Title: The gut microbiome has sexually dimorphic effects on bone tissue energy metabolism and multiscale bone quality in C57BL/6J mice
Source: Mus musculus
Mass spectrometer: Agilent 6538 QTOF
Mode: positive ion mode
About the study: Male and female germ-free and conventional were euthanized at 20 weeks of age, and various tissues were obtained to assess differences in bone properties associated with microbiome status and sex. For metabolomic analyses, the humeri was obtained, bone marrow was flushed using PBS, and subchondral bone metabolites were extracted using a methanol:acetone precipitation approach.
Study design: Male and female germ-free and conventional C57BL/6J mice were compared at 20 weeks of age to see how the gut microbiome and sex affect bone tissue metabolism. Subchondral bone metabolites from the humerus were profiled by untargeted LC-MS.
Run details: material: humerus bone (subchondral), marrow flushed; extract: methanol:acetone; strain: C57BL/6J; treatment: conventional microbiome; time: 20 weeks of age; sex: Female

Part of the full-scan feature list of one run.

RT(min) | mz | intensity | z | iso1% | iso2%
10.42 | 240.883 | 1.9e3 | - | - | -
10.42 | 192.903 | 1.4e3 | - | - | -
10.42 | 157.895 | 1.4e3 | - | - | -
10.45 | 120.949 | 2.6e3 | - | - | -
10.45 | 335.847 | 1.8e3 | - | - | -
10.47 | 252.832 | 2.7e3 | - | - | -
10.49 | 217.103 | 4.6e3 | - | - | -
10.49 | 123.007 | 1.4e3 | - | - | -
10.52 | 146.897 | 7.0e3 | - | - | -
10.54 | 137.962 | 3.8e3 | - | - | -
10.54 | 111.940 | 3.0e3 | - | - | -
10.54 | 178.884 | 2.4e3 | - | - | -
10.54 | 126.997 | 1.5e3 | - | - | -
10.56 | 162.123 | 1.4e3 | - | - | -
10.58 | 222.843 | 1.9e3 | - | - | -
10.58 | 139.100 | 1.7e3 | - | - | -
10.58 | 166.128 | 1.6e3 | - | - | -
10.63 | 197.876 | 3.0e3 | - | - | -
10.63 | 1221.971 | 1.3e3 | - | - | -
10.65 | 152.901 | 6.4e3 | - | - | -
10.67 | 214.136 | 2.5e3 | - | - | -
10.67 | 148.110 | 2.0e3 | - | - | -
10.67 | 294.830 | 1.7e3 | - | - | -
10.70 | 413.261 | 2.3e3 | - | - | -
10.70 | 110.974 | 2.1e3 | - | - | -
10.70 | 270.809 | 1.8e3 | - | - | -
10.72 | 193.928 | 4.7e3 | - | - | -
10.72 | 370.824 | 2.3e3 | - | - | -
10.74 | 285.276 | 1.7e3 | - | - | -
10.77 | 107.965 | 2.1e3 | - | - | -
10.77 | 250.873 | 1.6e3 | - | - | -
10.77 | 197.910 | 1.5e3 | - | - | -
10.79 | 192.864 | 1.7e3 | - | - | -
10.81 | 212.140 | 2.6e3 | - | - | -
10.81 | 113.935 | 2.0e3 | - | - | -
10.83 | 282.897 | 1.9e3 | - | - | -
10.83 | 120.914 | 1.3e3 | - | - | -
10.86 | 122.911 | 4.3e3 | - | - | -
10.86 | 204.884 | 3.8e3 | - | - | -
10.86 | 126.997 | 1.5e3 | - | - | -
10.88 | 288.824 | 2.0e3 | - | - | -
10.88 | 295.147 | 1.8e3 | - | - | -
10.88 | 218.905 | 1.5e3 | - | - | -
10.88 | 102.007 | 1.5e3 | - | - | -
10.88 | 181.897 | 1.3e3 | - | - | -
10.90 | 184.883 | 5.4e3 | - | - | -
10.90 | 126.961 | 2.8e3 | - | - | -
10.90 | 1559.909 | 1.9e3 | - | - | -
10.92 | 177.955 | 5.1e3 | - | - | -
10.92 | 192.883 | 3.2e3 | - | - | -
10.92 | 134.093 | 1.8e3 | - | - | -
10.92 | 1221.974 | 1.5e3 | - | - | -
10.95 | 305.148 | 1.5e3 | - | - | -
10.99 | 104.104 | 2.3e3 | - | - | -
10.99 | 148.110 | 2.1e3 | - | - | -
10.99 | 166.128 | 1.9e3 | - | - | -
11.02 | 217.103 | 3.3e3 | - | - | -
11.02 | 193.967 | 2.4e3 | - | - | -
11.02 | 176.889 | 1.9e3 | - | - | -
11.02 | 195.963 | 1.9e3 | - | - | -
11.02 | 256.896 | 1.8e3 | - | - | -
11.02 | 213.886 | 1.5e3 | - | - | -
11.04 | 144.923 | 2.8e3 | - | - | -
11.04 | 100.928 | 2.1e3 | - | - | -
11.04 | 248.893 | 2.0e3 | - | - | -
11.04 | 197.910 | 1.4e3 | - | - | -
11.04 | 321.822 | 1.3e3 | - | - | -
11.08 | 335.860 | 1.9e3 | - | - | -
11.08 | 144.990 | 1.7e3 | - | - | -
11.08 | 157.886 | 1.4e3 | - | - | -
11.08 | 1221.977 | 1.4e3 | - | - | -
11.08 | 158.898 | 1.3e3 | - | - | -
11.13 | 282.902 | 1.7e3 | - | - | -
11.13 | 250.873 | 1.3e3 | - | - | -
11.15 | 305.154 | 1.7e3 | - | - | -
11.15 | 164.925 | 1.6e3 | - | - | -
11.15 | 178.884 | 1.6e3 | - | - | -
11.17 | 234.843 | 2.7e3 | - | - | -
11.20 | 236.851 | 4.9e3 | - | - | -
11.20 | 222.843 | 1.5e3 | - | - | -
11.22 | 148.906 | 2.3e3 | - | - | -
11.22 | 240.839 | 1.7e3 | - | - | -
11.24 | 120.922 | 2.4e3 | - | - | -
11.24 | 186.879 | 2.1e3 | - | - | -
11.24 | 320.806 | 1.6e3 | - | - | -
11.26 | 214.859 | 5.5e3 | - | - | -
11.26 | 217.097 | 3.4e3 | - | - | -
11.26 | 144.927 | 1.9e3 | - | - | -
11.29 | 184.878 | 6.2e3 | - | - | -
11.29 | 137.962 | 2.8e3 | - | - | -
11.29 | 134.093 | 1.9e3 | - | - | -
11.29 | 206.370 | 1.9e3 | - | - | -
11.29 | 324.886 | 1.5e3 | - | - | -
11.31 | 193.923 | 3.5e3 | - | - | -
11.31 | 273.816 | 2.0e3 | - | - | -
11.31 | 372.775 | 1.3e3 | - | - | -
11.33 | 256.896 | 1.9e3 | - | - | -
11.33 | 294.824 | 1.6e3 | - | - | -
11.36 | 130.155 | 2.2e3 | - | - | -
11.36 | 294.830 | 1.9e3 | - | - | -
11.36 | 102.053 | 1.7e3 | - | - | -
11.38 | 282.897 | 1.6e3 | - | - | -
11.38 | 332.877 | 1.5e3 | - | - | -
11.38 | 113.935 | 1.5e3 | - | - | -
11.40 | 292.869 | 1.4e3 | - | - | -
11.42 | 114.955 | 2.6e3 | - | - | -
11.42 | 138.932 | 2.5e3 | - | - | -
11.42 | 197.915 | 2.3e3 | - | - | -
11.42 | 139.104 | 1.5e3 | - | - | -
11.45 | 190.846 | 1.8e3 | - | - | -
11.45 | 163.886 | 1.2e3 | - | - | -
11.47 | 214.854 | 4.5e3 | - | - | -
11.47 | 252.832 | 2.0e3 | - | - | -
11.47 | 320.806 | 1.5e3 | - | - | -
11.51 | 137.958 | 2.6e3 | - | - | -
11.51 | 214.136 | 2.1e3 | - | - | -
11.51 | 193.991 | 1.8e3 | - | - | -
11.51 | 335.860 | 1.5e3 | - | - | -
11.51 | 250.873 | 1.3e3 | - | - | -
11.54 | 120.914 | 1.8e3 | - | - | -
11.56 | 310.794 | 3.3e3 | - | - | -
11.56 | 356.801 | 1.8e3 | - | - | -
11.56 | 121.086 | 1.7e3 | - | - | -
11.56 | 194.932 | 1.5e3 | - | - | -
11.56 | 102.007 | 1.3e3 | - | - | -
11.58 | 193.928 | 3.8e3 | - | - | -
11.58 | 105.940 | 3.1e3 | - | - | -
11.58 | 120.952 | 2.6e3 | - | - | -
11.58 | 126.961 | 2.1e3 | - | - | -
11.58 | 222.843 | 1.6e3 | - | - | -
11.61 | 204.889 | 2.2e3 | - | - | -
11.61 | 176.889 | 1.9e3 | - | - | -
11.63 | 133.924 | 2.3e3 | - | - | -
11.63 | 110.974 | 1.9e3 | - | - | -
11.63 | 323.221 | 1.5e3 | - | - | -
11.65 | 240.839 | 1.6e3 | - | - | -
11.67 | 234.843 | 2.3e3 | - | - | -
11.67 | 129.917 | 2.0e3 | - | - | -
11.70 | 248.893 | 1.6e3 | - | - | -
11.70 | 241.877 | 1.3e3 | - | - | -
11.74 | 114.951 | 2.3e3 | - | - | -
11.74 | 100.988 | 1.5e3 | - | - | -
11.76 | 118.964 | 4.3e3 | - | - | -
11.76 | 217.097 | 4.2e3 | - | - | -
11.76 | 372.775 | 1.9e3 | - | - | -
11.76 | 291.822 | 1.7e3 | - | - | -
11.79 | 130.982 | 1.8e3 | - | - | -
11.79 | 250.873 | 1.8e3 | - | - | -
11.81 | 133.924 | 2.1e3 | - | - | -
11.81 | 157.886 | 1.3e3 | - | - | -
11.81 | 220.927 | 1.1e3 | - | - | -
11.83 | 134.891 | 5.1e3 | - | - | -
11.83 | 126.965 | 2.4e3 | - | - | -
11.83 | 107.965 | 2.1e3 | - | - | -
11.83 | 157.895 | 1.5e3 | - | - | -
11.83 | 300.862 | 1.2e3 | - | - | -
11.86 | 120.949 | 2.4e3 | - | - | -
11.86 | 144.990 | 1.5e3 | - | - | -
11.88 | 282.856 | 2.0e3 | - | - | -
11.88 | 282.897 | 1.9e3 | - | - | -
11.88 | 126.997 | 1.6e3 | - | - | -
11.88 | 320.806 | 1.3e3 | - | - | -
11.88 | 112.987 | 1.2e3 | - | - | -
11.90 | 1259.932 | 2.3e3 | - | - | -
11.90 | 164.925 | 2.0e3 | - | - | -
11.90 | 240.883 | 1.5e3 | - | - | -
11.92 | 134.940 | 1.7e3 | - | - | -
11.92 | 206.880 | 1.4e3 | - | - | -
11.92 | 215.124 | 1.4e3 | - | - | -
11.95 | 217.103 | 3.9e3 | - | - | -
11.95 | 310.800 | 2.6e3 | - | - | -
11.95 | 115.975 | 1.9e3 | - | - | -
11.95 | 353.263 | 1.5e3 | - | - | -
11.97 | 136.980 | 3.8e3 | - | - | -
11.97 | 111.940 | 2.5e3 | - | - | -
11.97 | 214.136 | 2.0e3 | - | - | -
11.99 | 237.869 | 2.9e3 | - | - | -
11.99 | 195.885 | 2.0e3 | - | - | -
11.99 | 134.093 | 1.9e3 | - | - | -
12.01 | 176.889 | 2.3e3 | - | - | -
12.01 | 285.276 | 1.5e3 | - | - | -
12.01 | 102.007 | 1.4e3 | - | - | -
12.04 | 100.928 | 2.3e3 | - | - | -
12.04 | 256.896 | 2.2e3 | - | - | -
12.06 | 217.097 | 4.2e3 | - | - | -
12.08 | 234.843 | 2.4e3 | - | - | -
12.08 | 204.884 | 2.3e3 | - | - | -
12.08 | 110.941 | 1.9e3 | - | - | -
12.08 | 212.140 | 1.8e3 | - | - | -
12.10 | 152.115 | 2.3e3 | - | - | -
12.13 | 148.906 | 2.2e3 | - | - | -
12.13 | 332.877 | 2.2e3 | - | - | -
12.13 | 252.832 | 2.1e3 | - | - | -
12.15 | 114.951 | 2.7e3 | - | - | -
12.15 | 256.902 | 2.1e3 | - | - | -
12.17 | 272.850 | 5.9e3 | - | - | -
12.17 | 197.876 | 2.7e3 | - | - | -
12.17 | 118.983 | 2.2e3 | - | - | -
12.17 | 120.949 | 2.2e3 | - | - | -
12.17 | 252.837 | 1.6e3 | - | - | -
12.20 | 195.963 | 2.4e3 | - | - | -
12.20 | 102.053 | 2.0e3 | - | - | -
12.20 | 190.846 | 1.6e3 | - | - | -
12.22 | 166.128 | 1.9e3 | - | - | -
12.22 | 285.271 | 1.9e3 | - | - | -
12.24 | 370.831 | 2.9e3 | - | - | -
12.24 | 193.991 | 1.8e3 | - | - | -
12.24 | 318.853 | 1.8e3 | - | - | -
12.24 | 273.816 | 1.6e3 | - | - | -
12.24 | 134.093 | 1.5e3 | - | - | -
12.26 | 250.873 | 1.6e3 | - | - | -
12.29 | 137.106 | 3.6e3 | - | - | -
12.29 | 136.976 | 3.6e3 | - | - | -
12.29 | 282.902 | 1.2e3 | - | - | -
12.31 | 162.123 | 1.7e3 | - | - | -
12.33 | 120.952 | 2.4e3 | - | - | -
12.35 | 222.843 | 2.0e3 | - | - | -
12.38 | 186.879 | 2.3e3 | - | - | -
12.40 | 130.155 | 1.6e3 | - | - | -
12.42 | 256.885 | 2.8e3 | - | - | -
12.42 | 148.110 | 2.1e3 | - | - | -
12.42 | 278.828 | 2.1e3 | - | - | -
12.42 | 166.128 | 1.7e3 | - | - | -
12.42 | 248.877 | 1.6e3 | - | - | -
12.42 | 291.822 | 1.6e3 | - | - | -
12.45 | 206.370 | 1.8e3 | - | - | -
12.47 | 370.824 | 3.2e3 | - | - | -
12.47 | 285.276 | 1.8e3 | - | - | -
12.47 | 115.975 | 1.6e3 | - | - | -
12.47 | 110.941 | 1.5e3 | - | - | -
12.49 | 115.960 | 2.8e3 | - | - | -
12.49 | 195.885 | 2.2e3 | - | - | -
12.49 | 248.893 | 1.8e3 | - | - | -
12.51 | 164.925 | 2.4e3 | - | - | -
12.51 | 110.067 | 2.4e3 | - | - | -
12.51 | 234.838 | 1.7e3 | - | - | -
12.54 | 254.838 | 4.7e3 | - | - | -
12.54 | 137.962 | 3.2e3 | - | - | -
12.54 | 310.800 | 2.6e3 | - | - | -
12.54 | 282.902 | 1.2e3 | - | - | -
12.56 | 107.965 | 1.9e3 | - | - | -
12.58 | 137.102 | 3.1e3 | - | - | -
12.58 | 102.053 | 2.0e3 | - | - | -
12.58 | 256.902 | 2.0e3 | - | - | -
12.58 | 129.917 | 1.7e3 | - | - | -
12.60 | 214.859 | 4.8e3 | - | - | -
12.60 | 144.923 | 2.4e3 | - | - | -
12.60 | 204.889 | 2.3e3 | - | - | -
12.63 | 252.832 | 1.9e3 | - | - | -
12.63 | 134.093 | 1.8e3 | - | - | -
12.65 | 217.103 | 4.4e3 | - | - | -
12.65 | 204.884 | 2.7e3 | - | - | -
12.65 | 120.952 | 2.0e3 | - | - | -
12.65 | 197.910 | 1.7e3 | - | - | -
12.65 | 295.822 | 1.2e3 | - | - | -
12.67 | 102.951 | 3.0e3 | - | - | -
12.67 | 120.949 | 2.3e3 | - | - | -
12.70 | 223.862 | 2.5e3 | - | - | -
12.70 | 110.974 | 2.0e3 | - | - | -
12.70 | 282.856 | 1.5e3 | - | - | -
12.70 | 273.822 | 1.5e3 | - | - | -
12.72 | 318.871 | 2.3e3 | - | - | -
12.74 | 215.119 | 1.7e3 | - | - | -
12.74 | 242.835 | 1.4e3 | - | - | -
12.79 | 332.877 | 2.2e3 | - | - | -
12.79 | 126.961 | 2.0e3 | - | - | -
12.81 | 134.891 | 5.1e3 | - | - | -
12.81 | 295.147 | 2.8e3 | - | - | -
12.81 | 120.922 | 2.1e3 | - | - | -
12.81 | 334.828 | 1.5e3 | - | - | -
12.83 | 288.865 | 2.4e3 | - | - | -
12.83 | 335.847 | 1.9e3 | - | - | -
12.83 | 278.863 | 1.2e3 | - | - | -
12.85 | 193.923 | 3.0e3 | - | - | -
12.85 | 126.965 | 1.9e3 | - | - | -
12.85 | 102.127 | 1.9e3 | - | - | -
12.85 | 216.893 | 1.2e3 | - | - | -
12.88 | 372.775 | 1.6e3 | - | - | -
12.88 | 320.806 | 1.3e3 | - | - | -
12.88 | 198.934 | 1.0e3 | - | - | -
12.90 | 110.941 | 2.3e3 | - | - | -
12.90 | 107.965 | 2.1e3 | - | - | -
12.90 | 212.140 | 1.4e3 | - | - | -
12.92 | 318.865 | 2.6e3 | - | - | -
12.92 | 130.155 | 1.7e3 | - | - | -
12.97 | 123.054 | 1.7e3 | - | - | -
12.99 | 193.928 | 3.8e3 | - | - | -
12.99 | 273.816 | 2.3e3 | - | - | -
12.99 | 111.940 | 2.0e3 | - | - | -
12.99 | 250.873 | 1.6e3 | - | - | -
13.01 | 116.917 | 2.6e3 | - | - | -
13.01 | 158.976 | 1.5e3 | - | - | -
13.01 | 157.886 | 1.4e3 | - | - | -
13.01 | 226.152 | 1.3e3 | - | - | -
13.04 | 205.905 | 2.6e3 | - | - | -
13.04 | 270.809 | 1.3e3 | - | - | -
13.08 | 240.839 | 1.5e3 | - | - | -
13.10 | 137.106 | 3.9e3 | - | - | -
13.10 | 217.097 | 3.9e3 | - | - | -
13.10 | 304.832 | 2.1e3 | - | - | -
13.10 | 278.834 | 2.0e3 | - | - | -
13.10 | 141.957 | 1.8e3 | - | - | -
13.13 | 126.997 | 2.0e3 | - | - | -
13.13 | 245.095 | 1.3e3 | - | - | -
13.15 | 193.972 | 2.3e3 | - | - | -
13.15 | 126.961 | 1.6e3 | - | - | -
13.15 | 204.914 | 1.6e3 | - | - | -
13.17 | 184.878 | 5.5e3 | - | - | -
13.17 | 193.923 | 3.4e3 | - | - | -
13.17 | 204.884 | 2.7e3 | - | - | -
13.17 | 148.110 | 1.6e3 | - | - | -
13.17 | 137.126 | 1.4e3 | - | - | -
13.19 | 184.883 | 4.3e3 | - | - | -
13.22 | 214.136 | 1.3e3 | - | - | -
13.29 | 144.923 | 1.9e3 | - | - | -
13.29 | 278.834 | 1.7e3 | - | - | -
13.31 | 150.123 | 2.7e3 | - | - | -
13.31 | 124.152 | 1.8e3 | - | - | -
13.31 | 120.914 | 1.7e3 | - | - | -
13.31 | 285.271 | 1.5e3 | - | - | -
13.31 | 278.863 | 1.3e3 | - | - | -
13.33 | 244.915 | 1.5e3 | - | - | -
13.35 | 148.110 | 1.6e3 | - | - | -
13.40 | 256.902 | 1.9e3 | - | - | -
13.40 | 144.990 | 1.5e3 | - | - | -
13.42 | 102.951 | 2.5e3 | - | - | -
13.42 | 248.893 | 1.6e3 | - | - | -
13.42 | 180.890 | 1.3e3 | - | - | -
13.42 | 180.904 | 1.3e3 | - | - | -
13.42 | 115.975 | 1.2e3 | - | - | -
13.47 | 244.910 | 1.5e3 | - | - | -
13.51 | 266.880 | 2.1e3 | - | - | -
13.51 | 242.862 | 1.4e3 | - | - | -
13.51 | 130.982 | 1.2e3 | - | - | -
13.54 | 120.078 | 1.5e3 | - | - | -
13.56 | 111.943 | 1.7e3 | - | - | -
13.56 | 133.924 | 1.4e3 | - | - | -
13.56 | 216.893 | 1.3e3 | - | - | -
13.60 | 310.800 | 2.8e3 | - | - | -
13.60 | 305.154 | 1.7e3 | - | - | -
13.60 | 278.834 | 1.3e3 | - | - | -
13.63 | 193.928 | 2.7e3 | - | - | -
13.63 | 137.102 | 2.6e3 | - | - | -
13.65 | 285.276 | 1.7e3 | - | - | -
13.65 | 291.822 | 1.1e3 | - | - | -
13.67 | 206.370 | 1.7e3 | - | - | -
13.69 | 217.097 | 3.8e3 | - | - | -
13.69 | 1521.954 | 1.1e3 | - | - | -
13.72 | 129.917 | 1.6e3 | - | - | -
13.72 | 298.875 | 1.5e3 | - | - | -
13.72 | 250.873 | 1.2e3 | - | - | -
13.74 | 110.067 | 1.5e3 | - | - | -
13.76 | 376.842 | 1.1e3 | - | - | -
13.78 | 193.972 | 1.8e3 | - | - | -
13.78 | 353.263 | 1.6e3 | - | - | -
13.78 | 130.155 | 1.2e3 | - | - | -
13.81 | 210.850 | 1.3e3 | - | - | -
13.83 | 193.923 | 3.0e3 | - | - | -
13.83 | 183.971 | 1.5e3 | - | - | -
13.83 | 252.837 | 1.3e3 | - | - | -
13.85 | 197.910 | 1.8e3 | - | - | -
13.85 | 278.834 | 1.7e3 | - | - | -
13.85 | 200.896 | 1.5e3 | - | - | -
13.88 | 256.902 | 1.8e3 | - | - | -
13.88 | 132.099 | 1.2e3 | - | - | -
13.90 | 184.883 | 4.0e3 | - | - | -
13.90 | 332.877 | 1.6e3 | - | - | -
13.92 | 164.925 | 2.5e3 | - | - | -
13.92 | 111.940 | 1.7e3 | - | - | -
13.92 | 220.927 | 1.6e3 | - | - | -
13.97 | 296.882 | 2.1e3 | - | - | -
13.97 | 116.917 | 2.0e3 | - | - | -
13.97 | 282.856 | 1.4e3 | - | - | -
13.99 | 226.896 | 2.6e3 | - | - | -
14.03 | 214.859 | 3.5e3 | - | - | -
14.03 | 137.106 | 3.3e3 | - | - | -
14.03 | 126.965 | 1.4e3 | - | - | -
14.06 | 285.271 | 1.9e3 | - | - | -
14.06 | 99.998 | 1.6e3 | - | - | -
14.08 | 120.952 | 2.2e3 | - | - | -
14.08 | 198.905 | 1.5e3 | - | - | -
14.08 | 120.922 | 1.5e3 | - | - | -
14.10 | 266.886 | 2.7e3 | - | - | -
14.10 | 246.900 | 2.6e3 | - | - | -
14.10 | 144.927 | 2.5e3 | - | - | -
14.10 | 186.879 | 1.4e3 | - | - | -
14.13 | 217.103 | 3.9e3 | - | - | -
14.13 | 234.843 | 1.2e3 | - | - | -
14.15 | 248.893 | 1.6e3 | - | - | -
14.17 | 318.865 | 1.7e3 | - | - | -
14.17 | 1243.957 | 1.5e3 | - | - | -
14.19 | 110.067 | 1.2e3 | - | - | -
14.22 | 166.128 | 1.2e3 | - | - | -
14.24 | 184.883 | 3.3e3 | - | - | -
14.26 | 294.830 | 2.0e3 | - | - | -
14.26 | 353.263 | 1.5e3 | - | - | -
14.26 | 116.917 | 1.4e3 | - | - | -
14.26 | 133.924 | 1.2e3 | - | - | -
14.28 | 143.995 | 4.3e3 | - | - | -
14.28 | 246.906 | 2.3e3 | - | - | -
